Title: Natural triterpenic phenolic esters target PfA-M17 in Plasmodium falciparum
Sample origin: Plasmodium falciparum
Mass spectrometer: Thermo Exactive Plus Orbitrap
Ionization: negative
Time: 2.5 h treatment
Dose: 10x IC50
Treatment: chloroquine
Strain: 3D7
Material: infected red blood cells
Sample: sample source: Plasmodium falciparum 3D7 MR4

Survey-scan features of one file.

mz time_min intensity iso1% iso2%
694.571 19.43 1.2e6 45 -
719.530 19.43 9.3e5 53 -
665.520 19.43 8.9e5 38 -
665.483 19.43 7.8e5 45 37
651.529 19.43 7.5e5 - -
739.557 19.43 5.7e5 - -
553.457 19.43 5.7e5 - -
610.551 19.43 5.3e5 - -
403.235 19.43 5.3e5 - -
537.462 19.43 5.0e5 - -
432.329 19.43 4.9e5 - -
614.436 19.43 4.9e5 - -
640.524 19.43 4.5e5 - -
640.561 19.43 4.5e5 - -
411.249 19.43 4.5e5 - -
357.275 19.44 3.2e6 20 -
320.222 19.44 2.6e6 22 -
290.196 19.44 1.9e6 16 -
716.483 19.44 1.7e6 48 -
527.477 19.44 1.5e6 29 -
634.478 19.44 1.2e6 31 -
681.514 19.44 1.0e6 35 -
579.472 19.44 8.3e5 - -
607.504 19.44 7.5e5 - -
692.483 19.44 7.5e5 - -
690.504 19.44 6.7e5 - -
720.514 19.44 5.7e5 - -
408.308 19.44 5.3e5 - -
336.289 19.44 5.3e5 - -
269.222 19.44 4.8e5 - -
519.451 19.44 4.8e5 - -
413.337 19.44 4.6e5 - -
594.409 19.44 4.3e5 - -
675.529 19.44 4.2e5 - -
457.363 19.44 4.2e5 - -
260.186 19.45 4.3e6 13 -
408.238 19.45 2.3e6 21 -
593.524 19.45 2.2e6 37 -
662.582 19.45 9.1e5 44 -
678.467 19.45 4.9e5 - -
597.520 19.45 4.8e5 - -
595.504 19.46 2.4e6 41 -
691.498 19.46 5.3e5 - -
364.260 19.46 4.2e5 - -
636.457 19.47 2.1e6 45 -
703.535 19.47 1.3e6 49 -
469.363 19.47 1.2e6 31 -
625.514 19.47 8.7e5 43 -
325.201 19.47 2.7e6 - -
568.431 19.47 2.3e6 32 -
535.410 19.47 1.5e6 28 -
336.217 19.47 1.0e6 - -
582.447 19.47 1.0e6 33 -
331.231 19.47 1.0e6 - -
499.374 19.47 8.7e5 - -
569.415 19.47 7.1e5 - -
617.415 19.47 7.0e5 - -
372.249 19.47 6.1e5 - -
553.421 19.47 5.4e5 - -
591.436 19.47 5.1e5 - -
557.415 19.47 4.4e5 - -
551.405 19.48 3.1e6 32 -
567.399 19.48 2.4e6 35 -
604.467 19.48 2.1e6 42 -
360.219 19.48 1.5e6 - -
566.415 19.48 9.9e5 37 -
374.215 19.48 9.8e5 - -
384.274 19.48 9.8e5 - -
263.212 19.48 8.8e5 - -
355.295 19.48 7.9e5 - -
330.208 19.48 6.9e5 - -
452.384 19.48 6.6e5 - -
262.180 19.48 6.6e5 - -
495.342 19.48 6.2e5 - -
304.167 19.48 5.6e5 - -
620.462 19.48 5.0e5 - -
527.368 19.48 4.4e5 - -
592.431 19.49 1.6e6 34 -
638.473 19.49 1.1e6 39 -
620.425 19.49 9.9e5 38 -
622.441 19.49 8.1e5 - -
359.210 19.49 5.9e5 - -
582.410 19.49 5.1e5 - -
582.419 19.49 4.1e5 - -
323.233 19.50 3.1e6 17 -
435.285 19.50 3.0e6 26 -
280.178 19.50 1.6e6 - -
598.442 19.50 8.1e5 - -
470.395 19.50 8.0e5 - -
618.446 19.50 7.5e5 - -
404.225 19.50 6.8e5 - -
589.384 19.50 6.1e5 - -
295.238 19.50 5.8e5 - -
564.399 19.50 5.1e5 - -
624.493 19.50 5.0e5 - -
603.436 19.51 3.9e6 34 -
279.159 19.51 3.5e6 19 -
355.259 19.51 2.7e6 23 -
609.457 19.51 2.5e6 34 -
294.206 19.51 2.5e6 18 -
536.369 19.51 2.4e6 31 -
409.269 19.51 1.9e6 26 -
395.254 19.51 8.4e5 - -
590.415 19.51 7.6e5 - -
354.264 19.51 7.6e5 - -
597.410 19.51 7.1e5 - -
648.457 19.51 5.9e5 - -
745.510 19.51 4.3e5 - -
268.197 19.51 4.3e5 - -
483.306 19.51 4.2e5 - -
555.399 19.51 4.2e5 - -
636.530 19.52 2.0e6 45 -
633.446 19.52 1.8e6 31 -
265.180 19.52 7.4e5 - -
619.431 19.52 6.9e5 - -
606.410 19.52 4.8e5 - -
286.201 19.53 3.1e6 18 -
316.227 19.53 1.8e6 19 -
293.186 19.53 1.4e6 - -
644.462 19.53 1.1e6 35 -
552.400 19.53 4.5e5 - -
469.327 19.53 4.3e5 - -
385.306 19.54 4.1e6 22 -
370.214 19.54 2.0e6 27 36
349.248 19.54 1.7e6 24 -
422.290 19.54 1.4e6 27 -
747.562 19.54 5.6e5 - -
588.400 19.54 4.4e5 - -
350.233 19.55 4.7e6 21 -
661.550 19.55 1.8e6 46 -
332.222 19.55 1.7e6 22 -
410.253 19.55 1.3e6 21 -
441.405 19.55 1.2e6 29 -
386.209 19.55 7.7e5 - -
258.206 19.55 5.4e5 - -
309.254 19.55 4.3e5 - -
318.227 19.56 2.0e6 17 -
278.175 19.57 3.2e6 18 -
371.254 19.57 2.4e6 - -
316.248 19.57 1.5e6 19 -
306.206 19.57 1.1e6 - -
274.202 19.57 7.0e5 - -
466.363 19.57 4.5e5 - -
346.222 19.58 3.1e6 19 -
326.197 19.58 2.8e6 - -
325.249 19.58 1.8e6 21 -
400.232 19.58 1.2e6 - -
453.368 19.58 1.1e6 35 -
322.238 19.58 1.1e6 - -
357.227 19.58 9.1e5 - -
343.223 19.58 8.0e5 - -
305.207 19.58 5.4e5 - -
615.436 19.58 4.8e5 - -
677.545 19.58 4.7e5 - -
256.227 19.58 4.7e5 - -
329.243 19.59 4.2e6 22 -
335.210 19.59 1.6e6 - -
347.233 19.59 1.1e6 - -
392.243 19.59 1.1e6 25 -
285.125 19.59 1.0e6 - -
334.178 19.59 9.0e5 - -
413.264 19.59 8.7e5 - -
580.431 19.59 8.6e5 - -
471.379 19.59 7.9e5 - -
364.212 19.59 7.7e5 - -
549.389 19.59 7.3e5 - -
427.352 19.59 7.0e5 - -
334.201 19.59 6.6e5 - -
361.225 19.59 6.6e5 - -
497.358 19.59 5.9e5 - -
542.477 19.59 5.6e5 - -
377.243 19.59 4.8e5 - -
465.295 19.59 4.7e5 - -
342.210 19.59 4.5e5 - -
293.223 19.59 4.4e5 - -
457.400 19.59 4.1e5 - -
579.400 19.60 1.1e6 30 -
306.183 19.60 9.8e5 - -
373.222 19.60 8.5e5 - -
354.215 19.60 6.9e5 - -
358.258 19.61 3.2e6 17 -
575.405 19.61 2.2e6 42 -
561.389 19.61 1.2e6 35 -
464.300 19.61 1.1e6 29 -
341.196 19.61 1.0e6 - -
475.123 19.61 7.6e5 46 -
431.311 19.61 6.6e5 - -
331.223 19.61 5.8e5 - -
426.285 19.61 4.6e5 - -
407.267 19.61 4.5e5 - -
563.404 19.62 2.9e6 35 -
593.415 19.62 2.7e6 32 -
316.167 19.62 2.4e6 16 32
521.358 19.62 2.2e6 26 -
384.238 19.62 1.5e6 25 -
589.420 19.62 1.5e6 34 -
389.243 19.62 1.5e6 23 -
403.259 19.62 1.3e6 38 -
594.447 19.62 1.3e6 31 -
507.342 19.62 9.8e5 - -
